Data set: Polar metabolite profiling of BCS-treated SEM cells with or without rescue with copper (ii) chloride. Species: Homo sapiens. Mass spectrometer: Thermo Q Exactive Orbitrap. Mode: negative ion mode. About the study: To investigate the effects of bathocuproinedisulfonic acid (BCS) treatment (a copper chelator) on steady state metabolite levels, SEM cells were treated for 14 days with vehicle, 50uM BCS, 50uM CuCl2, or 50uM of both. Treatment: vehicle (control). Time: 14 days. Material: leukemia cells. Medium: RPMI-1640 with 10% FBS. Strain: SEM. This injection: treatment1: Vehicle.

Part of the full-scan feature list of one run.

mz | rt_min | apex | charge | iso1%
249.171 | 2.11 | 1.5e5 | - | -
778.568 | 2.11 | 1.3e5 | - | -
99.045 | 2.11 | 1.3e5 | - | -
463.064 | 2.11 | 1.2e5 | - | -
341.197 | 2.11 | 1.1e5 | - | -
556.328 | 2.13 | 3.7e5 | 1 | 26
241.108 | 2.13 | 1.2e5 | - | -
329.234 | 2.13 | 5.2e5 | 1 | 20
214.018 | 2.13 | 4.4e5 | - | -
141.092 | 2.13 | 3.5e5 | - | -
168.984 | 2.13 | 3.4e5 | - | -
170.986 | 2.13 | 2.6e5 | - | -
359.151 | 2.13 | 2.3e5 | 1 | 25
215.997 | 2.13 | 2.3e5 | - | -
185.987 | 2.13 | 2.0e5 | - | -
127.113 | 2.13 | 2.0e5 | - | -
184.020 | 2.13 | 1.9e5 | - | -
172.106 | 2.13 | 1.5e5 | - | -
263.023 | 2.13 | 1.4e5 | - | -
139.077 | 2.13 | 1.2e5 | - | -
728.563 | 2.13 | 1.1e5 | - | -
210.023 | 2.13 | 1.0e5 | - | -
749.539 | 2.13 | 9.5e4 | - | -
289.145 | 2.15 | 2.0e5 | - | -
465.019 | 2.15 | 1.7e5 | - | -
557.241 | 2.15 | 1.1e5 | 1 | 32
307.112 | 2.15 | 1.1e5 | - | -
513.177 | 2.15 | 1.1e5 | 1 | 28
256.029 | 2.15 | 9.9e4 | - | -
199.994 | 2.16 | 3.8e5 | - | -
224.039 | 2.16 | 3.5e5 | - | -
154.006 | 2.16 | 2.7e5 | - | -
135.945 | 2.16 | 2.0e5 | - | -
268.029 | 2.16 | 1.9e5 | - | -
183.005 | 2.16 | 1.7e5 | - | -
244.985 | 2.16 | 1.7e5 | - | -
136.017 | 2.16 | 1.5e5 | - | -
497.181 | 2.16 | 1.5e5 | - | -
315.161 | 2.16 | 1.5e5 | - | -
209.046 | 2.16 | 1.5e5 | - | -
249.077 | 2.16 | 1.2e5 | - | -
225.077 | 2.16 | 1.2e5 | - | -
197.082 | 2.16 | 1.2e5 | - | -
167.071 | 2.16 | 1.1e5 | - | -
214.181 | 2.16 | 1.1e5 | - | -
291.124 | 2.16 | 1.0e5 | - | -
361.166 | 2.18 | 5.9e5 | 1 | 25
393.982 | 2.18 | 1.7e6 | 1 | 12
195.030 | 2.18 | 1.6e6 | 1 | 8
197.996 | 2.18 | 1.1e6 | - | -
185.118 | 2.18 | 4.1e5 | - | -
571.220 | 2.18 | 3.5e5 | - | -
184.017 | 2.18 | 3.1e5 | - | -
275.165 | 2.18 | 2.4e5 | - | -
289.932 | 2.18 | 2.1e5 | - | -
233.039 | 2.18 | 1.7e5 | - | -
136.040 | 2.18 | 1.7e5 | - | -
389.126 | 2.18 | 1.4e5 | - | -
187.007 | 2.18 | 1.4e5 | - | -
197.009 | 2.18 | 1.3e5 | - | -
260.493 | 2.18 | 1.2e5 | - | -
489.026 | 2.18 | 1.1e5 | - | -
213.113 | 2.18 | 1.1e5 | - | -
335.041 | 2.18 | 1.1e5 | - | -
321.001 | 2.20 | 2.1e5 | - | -
235.061 | 2.20 | 1.1e5 | - | -
693.260 | 2.20 | 1.0e5 | 1 | 48
178.010 | 2.21 | 9.6e5 | - | -
182.038 | 2.21 | 9.1e5 | - | -
448.307 | 2.21 | 5.4e5 | 1 | 26
184.035 | 2.21 | 3.2e5 | - | -
159.103 | 2.21 | 3.1e5 | - | -
251.997 | 2.21 | 2.5e5 | - | -
517.989 | 2.21 | 1.8e5 | - | -
155.072 | 2.21 | 1.8e5 | - | -
349.992 | 2.21 | 1.8e5 | - | -
527.007 | 2.21 | 1.7e5 | - | -
122.025 | 2.21 | 1.2e5 | - | -
259.949 | 2.21 | 9.6e4 | - | -
297.062 | 2.22 | 7.2e5 | 1 | 14
413.064 | 2.22 | 4.6e5 | 1 | 23
366.064 | 2.22 | 2.8e5 | 1 | 30
572.223 | 2.22 | 1.4e5 | - | -
343.119 | 2.22 | 1.4e5 | - | -
356.027 | 2.22 | 1.4e5 | - | -
521.994 | 2.22 | 1.0e5 | - | -
261.946 | 2.22 | 1.0e5 | - | -
369.074 | 2.22 | 9.5e4 | - | -
312.055 | 2.23 | 1.1e6 | - | -
295.898 | 2.23 | 1.0e6 | 1 | 6
177.056 | 2.23 | 4.3e5 | - | -
322.073 | 2.23 | 2.5e5 | 1 | 27
150.015 | 2.23 | 1.8e5 | - | -
268.065 | 2.23 | 1.6e5 | - | -
126.905 | 2.23 | 1.6e5 | - | -
145.124 | 2.23 | 1.4e5 | - | -
116.929 | 2.23 | 1.3e5 | - | -
197.118 | 2.23 | 1.2e5 | - | -
122.033 | 2.23 | 1.2e5 | - | -
260.050 | 2.23 | 1.0e5 | - | -
227.093 | 2.23 | 9.6e4 | - | -
141.056 | 2.23 | 9.4e4 | - | -
435.033 | 2.25 | 1.6e5 | - | -
345.099 | 2.25 | 1.2e5 | - | -
153.023 | 2.26 | 1.6e6 | - | -
145.087 | 2.26 | 5.5e5 | - | -
201.982 | 2.26 | 1.7e5 | - | -
156.012 | 2.26 | 1.5e5 | - | -
170.028 | 2.26 | 1.5e5 | - | -
341.282 | 2.26 | 1.0e5 | - | -
317.104 | 2.27 | 2.5e5 | - | -
551.939 | 2.27 | 1.2e5 | - | -
171.103 | 2.28 | 1.6e6 | - | -
149.025 | 2.28 | 9.0e5 | - | -
375.146 | 2.28 | 8.9e5 | 1 | 26
175.098 | 2.28 | 6.9e5 | - | -
228.161 | 2.28 | 5.9e5 | - | -
515.193 | 2.28 | 5.6e5 | 1 | 35
237.125 | 2.28 | 5.0e5 | 1 | 14
207.012 | 2.28 | 4.1e5 | - | -
182.989 | 2.28 | 3.9e5 | - | -
193.014 | 2.28 | 3.6e5 | - | -
199.077 | 2.28 | 3.0e5 | - | -
181.087 | 2.28 | 2.9e5 | - | -
185.028 | 2.28 | 2.7e5 | - | -
391.140 | 2.28 | 2.7e5 | - | -
111.045 | 2.28 | 1.7e5 | - | -
173.082 | 2.28 | 1.5e5 | - | -
431.229 | 2.28 | 1.4e5 | - | -
376.050 | 2.28 | 1.4e5 | - | -
335.114 | 2.28 | 1.3e5 | - | -
118.005 | 2.28 | 1.2e5 | - | -
245.039 | 2.28 | 1.1e5 | - | -
345.135 | 2.28 | 1.0e5 | - | -
513.995 | 2.28 | 9.7e4 | - | -
326.034 | 2.28 | 9.6e4 | - | -
561.971 | 2.30 | 7.5e5 | 1 | 27
449.049 | 2.30 | 2.9e5 | 1 | 29
471.263 | 2.30 | 9.3e4 | - | -
182.046 | 2.30 | 5.1e5 | - | -
163.077 | 2.30 | 4.9e5 | - | -
112.986 | 2.30 | 4.8e5 | - | -
199.009 | 2.30 | 4.5e5 | - | -
291.160 | 2.30 | 3.4e5 | 1 | 18
318.986 | 2.30 | 3.2e5 | - | -
127.076 | 2.30 | 3.0e5 | - | -
210.023 | 2.30 | 2.9e5 | - | -
313.057 | 2.30 | 2.7e5 | - | -
150.020 | 2.30 | 2.7e5 | - | -
324.055 | 2.30 | 2.4e5 | - | -
165.056 | 2.30 | 2.2e5 | - | -
343.213 | 2.30 | 2.0e5 | 1 | 16
285.126 | 2.30 | 1.7e5 | - | -
181.992 | 2.30 | 1.7e5 | - | -
220.017 | 2.30 | 1.6e5 | - | -
398.230 | 2.30 | 1.5e5 | - | -
138.002 | 2.30 | 1.3e5 | - | -
227.501 | 2.30 | 1.3e5 | - | -
130.993 | 2.30 | 1.2e5 | - | -
425.082 | 2.30 | 1.1e5 | - | -
147.045 | 2.30 | 1.0e5 | - | -
381.092 | 2.30 | 1.0e5 | - | -
529.997 | 2.32 | 5.0e5 | 1 | 36
295.046 | 2.32 | 3.5e5 | - | -
270.044 | 2.32 | 2.8e5 | - | -
336.996 | 2.32 | 2.0e5 | 1 | 11
348.067 | 2.32 | 1.2e5 | - | -
135.056 | 2.33 | 1.8e6 | - | -
197.013 | 2.33 | 1.3e6 | - | -
157.087 | 2.33 | 8.6e5 | - | -
183.103 | 2.33 | 8.5e5 | - | -
239.056 | 2.33 | 7.7e5 | 1 | 20
319.119 | 2.33 | 7.2e5 | 1 | 17
152.035 | 2.33 | 6.7e5 | - | -
443.038 | 2.33 | 6.1e5 | 1 | 20
169.087 | 2.33 | 5.4e5 | - | -
312.996 | 2.33 | 5.3e5 | - | -
271.098 | 2.33 | 4.0e5 | 1 | 18
185.082 | 2.33 | 3.9e5 | - | -
334.051 | 2.33 | 3.8e5 | - | -
149.061 | 2.33 | 3.2e5 | - | -
219.024 | 2.33 | 3.1e5 | - | -
187.098 | 2.33 | 2.9e5 | - | -
135.045 | 2.33 | 2.9e5 | - | -
199.098 | 2.33 | 2.7e5 | - | -
171.066 | 2.33 | 2.6e5 | - | -
168.013 | 2.33 | 2.3e5 | - | -
167.017 | 2.33 | 2.2e5 | - | -
181.014 | 2.33 | 2.2e5 | - | -
367.214 | 2.33 | 2.1e5 | 1 | 34
362.994 | 2.33 | 2.1e5 | - | -
232.024 | 2.33 | 2.0e5 | - | -
545.974 | 2.33 | 1.8e5 | - | -
471.992 | 2.33 | 1.7e5 | - | -
213.077 | 2.33 | 1.7e5 | - | -
154.087 | 2.33 | 1.7e5 | - | -
211.098 | 2.33 | 1.7e5 | - | -
428.003 | 2.33 | 1.6e5 | - | -
243.124 | 2.33 | 1.6e5 | - | -
236.093 | 2.33 | 1.6e5 | - | -
